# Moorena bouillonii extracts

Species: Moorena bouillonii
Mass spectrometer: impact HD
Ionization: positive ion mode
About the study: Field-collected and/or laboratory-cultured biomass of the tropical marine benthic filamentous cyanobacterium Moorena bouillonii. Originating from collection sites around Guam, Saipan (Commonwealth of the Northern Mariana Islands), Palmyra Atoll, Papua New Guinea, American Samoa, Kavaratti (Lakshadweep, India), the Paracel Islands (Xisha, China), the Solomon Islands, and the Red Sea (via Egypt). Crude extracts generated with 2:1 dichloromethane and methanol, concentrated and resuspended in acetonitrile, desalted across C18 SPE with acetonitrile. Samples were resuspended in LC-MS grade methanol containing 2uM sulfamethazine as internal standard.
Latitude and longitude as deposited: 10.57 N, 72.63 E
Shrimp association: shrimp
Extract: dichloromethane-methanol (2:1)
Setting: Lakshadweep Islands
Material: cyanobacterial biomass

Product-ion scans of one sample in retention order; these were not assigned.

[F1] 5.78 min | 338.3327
m/z, RelativeIntensity (%)
256.250, 100
338.333, 19
257.253, 17
88.045, 3
258.256, 3
102.062, 2

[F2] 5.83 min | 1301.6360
m/z, RelativeIntensity (%)
651.319, 100
652.322, 43
633.308, 28
634.312, 11
653.325, 11
573.286, 4
635.315, 2

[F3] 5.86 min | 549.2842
m/z, RelativeIntensity (%)
549.284, 100
547.268, 41
521.289, 9
435.249, 5
447.214, 4
522.292, 4
517.253, 3
516.249, 2
520.244, 2
461.229, 2
504.249, 2
476.216, 2
436.252, 2
519.269, 2
473.192, 2
448.215, 2
532.244, 2
433.195, 2

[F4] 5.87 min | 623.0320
m/z, RelativeIntensity (%)
623.032, 100
540.004, 84
477.987, 31
558.014, 27
595.326, 25
475.991, 17
594.318, 16
393.964, 16
591.296, 15
455.983, 13
415.966, 11
553.280, 10
413.971, 9
541.006, 9
596.328, 8
331.945, 8
583.290, 6
351.951, 6

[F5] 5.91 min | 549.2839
m/z, RelativeIntensity (%)
549.284, 100
547.269, 20
521.290, 10
435.248, 6
522.293, 4
447.215, 4
517.256, 3
516.247, 3
520.244, 3
166.038, 2
434.241, 2
433.199, 2
487.250, 1
436.252, 1
461.230, 1
448.219, 1
462.232, 1
473.196, 1

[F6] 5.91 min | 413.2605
m/z, RelativeIntensity (%)
413.260, 100
301.131, 44
188.997, 17
105.040, 15
302.132, 11
170.987, 5
308.289, 4
121.075, 4
324.359, 4
124.053, 3

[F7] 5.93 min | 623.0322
m/z, RelativeIntensity (%)
623.033, 100
540.005, 86
477.986, 30
558.014, 29
475.991, 18
393.964, 18
595.325, 18
455.983, 16
413.970, 12
415.967, 11
594.318, 11
331.943, 11
541.006, 9
591.296, 9
596.329, 6
351.952, 6
553.281, 6
289.933, 6

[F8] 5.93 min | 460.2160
m/z, RelativeIntensity (%)
424.238, 100
460.216, 81
426.236, 31
425.241, 25
169.035, 10
182.044, 8
427.238, 7
126.011, 6
388.261, 5
366.195, 4
168.028, 3
170.040, 2

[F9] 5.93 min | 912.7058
m/z, RelativeIntensity (%)
912.705, 100
262.130, 7
616.393, 6
503.303, 4
376.202, 3
224.149, 2
617.395, 2
910.615, 2
639.282, 2
672.524, 2
885.552, 2
579.254, 2
799.625, 2
366.180, 1
558.447, 1
607.255, 1
640.287, 1
504.312, 1

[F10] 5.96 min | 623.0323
m/z, RelativeIntensity (%)
623.032, 100
540.004, 89
477.986, 33
558.015, 28
393.964, 19
475.990, 19
595.325, 18
455.983, 16
413.970, 12
415.967, 11
594.319, 11
331.943, 11
591.295, 10
541.009, 10
553.280, 7
596.330, 7
351.951, 7
605.311, 7

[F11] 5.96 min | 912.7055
m/z, RelativeIntensity (%)
912.705, 100
262.127, 6
616.392, 5
503.309, 3
376.204, 3
910.612, 2
224.150, 2
639.282, 2
617.399, 2
799.626, 2
672.517, 2
479.268, 2
504.310, 1
558.449, 1
366.182, 1
885.557, 1
607.257, 1
579.260, 1

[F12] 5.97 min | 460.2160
m/z, RelativeIntensity (%)
424.238, 100
460.216, 74
426.236, 31
425.242, 24
169.034, 11
182.043, 6
427.240, 5
388.260, 5
126.012, 5
366.193, 5
168.026, 3
170.042, 2

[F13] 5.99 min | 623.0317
m/z, RelativeIntensity (%)
623.031, 100
540.004, 80
477.986, 31
558.015, 26
393.964, 18
475.989, 17
455.983, 15
415.966, 12
413.971, 11
541.007, 9
331.944, 8
351.951, 7
289.932, 6
457.979, 6
605.312, 4
269.924, 4

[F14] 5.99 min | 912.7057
m/z, RelativeIntensity (%)
912.705, 100
616.393, 6
262.128, 5
503.307, 4
639.282, 2
672.518, 2
376.205, 2
910.620, 2
224.148, 2
617.398, 2
504.307, 1
799.622, 1
607.255, 1
885.558, 1
366.179, 1
579.259, 1
558.451, 1
479.269, 1

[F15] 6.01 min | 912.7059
m/z, RelativeIntensity (%)
912.705, 100
262.129, 5
616.391, 5
503.307, 4
224.148, 3
376.202, 2
672.520, 2
617.395, 2
799.619, 2
910.615, 2
639.279, 2
885.556, 1
479.269, 1
504.307, 1
558.452, 1
673.522, 1
366.178, 1
757.574, 1

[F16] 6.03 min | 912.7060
m/z, RelativeIntensity (%)
912.705, 100
616.394, 6
262.129, 5
503.307, 4
376.202, 3
672.518, 2
639.283, 2
617.398, 2
799.616, 2
224.148, 2
910.614, 1
504.313, 1
579.261, 1
479.269, 1
885.554, 1
558.447, 1
366.181, 1
607.257, 1

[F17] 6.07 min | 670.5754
m/z, RelativeIntensity (%)
670.575, 100
374.260, 49
375.263, 11
283.251, 7
311.284, 6
629.290, 3
120.016, 3
668.480, 2
668.617, 2
312.289, 2
116.043, 2
667.316, 2
376.268, 1
630.292, 1
290.234, 1
392.272, 1
537.200, 1
284.255, 1

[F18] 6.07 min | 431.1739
m/z, RelativeIntensity (%)
431.173, 100
428.346, 21
105.041, 14
429.350, 13
396.206, 8
107.057, 5
131.063, 4
123.053, 4
415.139, 3
189.107, 3
121.041, 3
175.132, 3
121.077, 3
163.090, 3

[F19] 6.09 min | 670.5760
m/z, RelativeIntensity (%)
670.575, 100
374.260, 49
375.263, 13
311.284, 7
283.252, 7
629.287, 4
668.620, 3
120.014, 2
668.476, 2
575.292, 2
635.311, 2
290.232, 2
537.205, 2
587.239, 1
630.289, 1
667.329, 1
116.042, 1
392.267, 1

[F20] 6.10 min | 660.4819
m/z, RelativeIntensity (%)
374.259, 100
633.307, 24
375.262, 24
573.285, 23
660.482, 14
309.194, 14
116.044, 13
657.303, 12
589.280, 9
539.240, 9
658.309, 9
531.236, 8
235.115, 7
331.085, 6
540.244, 5
559.231, 5
547.236, 5
381.124, 5

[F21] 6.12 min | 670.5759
m/z, RelativeIntensity (%)
670.576, 100
374.259, 52
375.262, 12
311.284, 10
575.293, 9
283.252, 9
635.314, 8
629.291, 6
668.482, 5
667.339, 5
587.246, 3
668.618, 3
533.247, 3
636.315, 2
630.296, 2
576.290, 2
537.206, 2
120.016, 2

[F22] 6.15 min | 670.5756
m/z, RelativeIntensity (%)
670.575, 100
374.259, 50
575.291, 16
635.313, 15
375.263, 11
667.340, 9
311.285, 9
283.252, 6
668.490, 5
629.287, 5
636.316, 5
533.245, 5
574.289, 4
668.340, 3
561.243, 3
668.624, 3
576.292, 3
290.235, 2

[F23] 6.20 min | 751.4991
m/z, RelativeIntensity (%)
751.499, 100
495.290, 69
496.294, 19
311.246, 3
497.294, 3
312.252, 2
473.308, 2
237.207, 2

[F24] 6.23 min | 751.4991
m/z, RelativeIntensity (%)
751.499, 100
495.290, 70
496.294, 20
311.248, 5
497.293, 3
312.251, 3
473.306, 2
237.206, 2
243.070, 1

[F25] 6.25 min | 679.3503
m/z, RelativeIntensity (%)
573.285, 100
661.339, 66
607.291, 65
649.302, 48
563.301, 45
574.289, 43
679.350, 43
593.311, 37
662.343, 32
608.294, 23
622.314, 23
594.317, 20
575.297, 20
503.241, 19
650.306, 19
531.237, 17
480.249, 15
564.304, 14

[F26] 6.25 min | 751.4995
m/z, RelativeIntensity (%)
751.498, 100
495.290, 69
496.293, 19
311.247, 4
497.294, 3
237.207, 2
312.252, 2
243.069, 2
613.281, 1
473.309, 1

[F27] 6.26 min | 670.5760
m/z, RelativeIntensity (%)
670.575, 100
374.259, 44
375.263, 11
283.251, 7
311.285, 6
359.019, 4
668.617, 2
120.016, 2
613.277, 2
635.308, 2
312.286, 2
360.022, 2
116.043, 2
290.233, 1
668.485, 1
575.292, 1
225.023, 1
376.264, 1

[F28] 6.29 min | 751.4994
m/z, RelativeIntensity (%)
751.499, 100
495.290, 65
496.294, 18
311.247, 5
497.294, 4
312.252, 2
243.070, 1
237.206, 1

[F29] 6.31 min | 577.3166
m/z, RelativeIntensity (%)
577.316, 100
535.268, 59
536.272, 23
507.273, 6
537.275, 4
534.259, 3
575.300, 2
549.321, 2
435.250, 2
533.252, 2
447.214, 2
508.276, 2
517.258, 1
461.231, 1
506.229, 1

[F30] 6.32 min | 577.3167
m/z, RelativeIntensity (%)
577.316, 100
535.269, 68
536.272, 27
507.273, 8
537.275, 5
534.259, 3
435.249, 3
508.276, 3
447.213, 3
549.321, 3
461.230, 2
533.253, 2
575.301, 2
506.230, 2
517.257, 2
